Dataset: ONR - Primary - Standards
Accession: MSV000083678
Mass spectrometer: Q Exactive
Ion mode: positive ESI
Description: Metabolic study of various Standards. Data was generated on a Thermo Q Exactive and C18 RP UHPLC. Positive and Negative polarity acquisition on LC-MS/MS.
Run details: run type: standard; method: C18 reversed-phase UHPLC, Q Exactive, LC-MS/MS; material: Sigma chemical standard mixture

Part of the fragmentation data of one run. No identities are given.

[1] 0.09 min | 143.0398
78.997	8
84.960	48
97.008	25
102.013	8
102.970	9
120.024	100

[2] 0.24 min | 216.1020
56.965	7
80.948	8
84.960	19
97.991	9
142.018	4
142.134	3
152.938	3
157.026	34
157.065	21
170.012	10
175.075	4
176.029	12
186.091	9
188.023	37
192.948	9
193.948	2
198.161	3
206.033	20
216.102	100

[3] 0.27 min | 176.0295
56.965	3
62.982	27
86.993	7
116.961	1
125.002	1
131.002	3
134.019	28
134.972	1
149.012	10
152.939	1
158.030	4
167.022	2
176.029	100

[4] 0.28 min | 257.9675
170.013	3
188.023	18
206.034	8
216.018	7
216.102	8
234.952	100
235.951	4
257.968	12

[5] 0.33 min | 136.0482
55.935	14
67.026	8
72.937	11
76.933	45
90.948	9
91.054	8
94.944	16
99.003	9
113.019	47
117.959	48
122.019	100
136.048	43

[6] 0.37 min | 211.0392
56.965	9
97.991	17
116.002	14
134.012	13
144.033	25
147.969	11
157.992	9
162.044	32
170.012	8
170.985	9
188.023	100
206.034	64

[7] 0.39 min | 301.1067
56.965	6
97.991	7
116.002	6
134.013	3
144.033	14
162.044	12
170.012	13
188.023	100
189.027	3
206.034	63
206.071	5
211.040	3
224.081	4
301.108	9

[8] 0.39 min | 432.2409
56.965	5
188.023	5
188.059	8
189.043	7
206.070	28
224.081	16
301.107	4
301.142	26
319.154	100
320.157	6
337.164	8

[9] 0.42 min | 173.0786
86.096	3
89.940	2
90.903	7
99.003	2
107.951	2
113.964	6
117.970	8
122.019	14
125.961	3
130.966	5
131.930	6
131.975	17
132.004	5
140.986	3
148.977	13
149.941	13
149.959	11
149.985	7
150.014	23
154.991	1
155.011	2
173.079	100

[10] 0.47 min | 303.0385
170.997	26
189.007	100
207.018	40
285.029	3
303.039	8

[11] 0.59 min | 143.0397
60.987	3
78.997	6
84.960	39
97.008	24
102.013	9
102.970	5
120.024	100

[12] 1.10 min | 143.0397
78.997	5
84.960	41
97.008	23
102.013	9
102.970	7
120.024	100

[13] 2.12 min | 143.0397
78.997	6
84.960	26
97.008	24
102.013	7
102.970	4
120.024	100

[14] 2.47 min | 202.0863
129.070	6
156.081	100
174.153	4
184.076	100
202.086	46

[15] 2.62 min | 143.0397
60.958	3
78.997	6
79.018	7
84.960	17
97.008	24
102.013	8
102.970	3
120.024	100

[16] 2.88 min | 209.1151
84.960	100
85.963	5
102.970	15
125.986	15
143.997	22
149.060	8
151.038	4
186.965	4
209.115	42

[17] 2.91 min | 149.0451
71.930	5
73.047	18
75.026	7
89.940	7
91.058	40
93.037	17
94.091	4
97.008	5
104.007	3
107.951	18
118.959	4
121.028	6
122.019	5
125.961	16
130.029	8
130.966	19
149.045	100

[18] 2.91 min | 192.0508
150.045	8
151.024	25
151.042	8
152.024	3
167.056	5
168.056	24
169.035	100
169.052	23
170.035	14
171.031	10

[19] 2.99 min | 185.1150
84.960	100
102.970	18
120.965	4
120.981	3
125.987	4
130.020	3
143.997	19
162.007	11
185.114	54

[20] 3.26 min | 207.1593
84.960	100
102.970	14
120.981	4
125.986	16
143.997	22
184.969	4

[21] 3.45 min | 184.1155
59.919	4
60.958	35
61.011	7
75.026	4
77.006	7
79.021	9
81.070	24
84.960	100
93.037	9
95.016	35
101.950	7
101.984	21
102.970	16
118.968	7
119.995	5
120.965	6
120.980	5
125.986	5
143.997	8
155.149	4
161.100	41
162.007	8

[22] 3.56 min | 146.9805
64.928	17
64.955	11
78.960	4
97.008	17
105.954	6
105.963	6
122.019	25
123.023	13
123.965	100
124.015	83
128.951	6
130.028	5
142.025	6

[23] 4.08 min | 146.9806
64.928	26
64.955	4
97.008	11
104.908	3
105.954	11
119.085	3
122.019	21
123.023	13
123.965	100
124.015	75
128.951	4
130.029	4
142.026	4

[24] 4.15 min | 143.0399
60.958	8
60.987	3
70.013	3
78.997	6
79.018	19
84.960	12
88.023	10
97.008	22
102.013	8
120.024	100

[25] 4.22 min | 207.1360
84.960	100
102.970	15
120.981	4
125.986	19
143.997	29

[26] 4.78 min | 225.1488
67.880	3
73.950	4
84.960	9
101.950	20
119.961	5
137.970	5
144.190	4
160.987	18
225.149	100

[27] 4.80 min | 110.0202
67.055	7
72.937	3
77.999	13
81.070	3
87.004	100
96.009	7

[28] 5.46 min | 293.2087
76.007	5
93.888	5
152.128	6
202.246	7
217.895	6
293.208	100

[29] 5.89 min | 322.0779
281.051	13
283.030	12
299.061	100
300.062	16

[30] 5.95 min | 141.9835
56.965	8
58.961	4
59.931	7
60.045	4
60.958	9
70.013	21
72.937	5
79.018	100
88.023	41
90.948	3
97.008	8
118.967	31
120.024	33

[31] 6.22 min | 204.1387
72.937	6
113.964	100
121.958	6
131.974	39
154.990	7
204.139	42

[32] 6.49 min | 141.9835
56.965	9
59.931	6
60.958	15
70.013	19
72.937	5
75.100	5
79.018	100
88.023	35
97.007	6
118.968	44
120.024	27

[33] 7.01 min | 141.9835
56.965	9
59.931	6
60.958	5
70.013	21
72.937	4
79.018	100
88.023	40
118.967	31
120.024	6

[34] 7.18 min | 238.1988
55.073	6
59.083	6
73.047	34
91.058	39
93.037	9
115.094	28
133.105	100
133.968	7
215.183	10
223.967	9

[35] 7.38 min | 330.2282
153.003	14
155.019	16
171.014	100
172.013	5
196.033	3
223.118	7
239.113	28
307.211	15

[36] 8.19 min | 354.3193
57.070	4
60.983	4
61.011	32
62.990	6
71.086	22
75.026	31
77.006	31
79.021	46
91.057	7
93.037	62
95.016	100
97.101	5
107.053	6
117.073	58
131.089	54
132.090	5
147.083	11
223.136	5
226.946	6
308.900	7
313.292	31
331.302	35

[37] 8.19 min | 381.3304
78.080	4
114.000	5
129.048	22
145.043	8
323.144	5
381.330	100

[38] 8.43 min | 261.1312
58.066	5
197.074	5
261.132	100

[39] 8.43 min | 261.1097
57.024	100
68.888	99

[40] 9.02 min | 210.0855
88.969	4
111.984	3
117.960	18
119.957	11
128.951	100
146.961	64
150.066	3
151.048	8
152.007	3
155.974	3
168.077	4
169.978	8

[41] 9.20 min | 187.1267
54.080	5
75.969	7
83.086	12
88.022	100
89.090	6
99.954	6
121.967	6
122.964	46
123.964	35
154.954	8
187.124	62

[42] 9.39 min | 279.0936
62.897	5
102.909	5
126.934	6
219.057	30
279.094	100

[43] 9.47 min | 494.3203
57.071	36
76.979	5
185.225	5
201.934	5
253.042	86
258.236	5
302.982	5
309.105	91
347.403	5
365.168	100
366.170	8
417.344	6
421.232	40

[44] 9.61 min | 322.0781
281.050	11
283.031	13
299.062	100
300.062	13

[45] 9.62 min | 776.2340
73.047	43
91.057	94
149.045	12
167.056	35
223.064	34
225.043	26
239.096	5
268.979	5
281.052	13
285.010	59
297.083	3
299.062	77
300.064	11
341.018	10
355.071	100
356.071	15
359.029	44
371.101	22
372.107	3
373.082	8
429.089	22
445.121	6

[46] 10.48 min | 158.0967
62.929	1
70.964	2
93.960	3
102.091	8
115.880	2
117.959	4
134.986	2
158.097	100

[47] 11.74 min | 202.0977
72.937	7
90.948	3
112.967	5
113.964	100
131.974	37
154.991	9
162.103	9
163.086	4
163.097	11
186.103	4

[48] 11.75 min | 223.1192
84.938	5
102.948	14
121.076	4
125.964	6
137.964	17
141.959	5
142.967	8
153.959	34
155.975	100
156.983	18
159.946	11
163.087	10
163.098	5
164.082	56
174.994	7
177.957	63
178.991	5
180.113	7
181.109	15
182.962	8
200.973	82
223.121	10
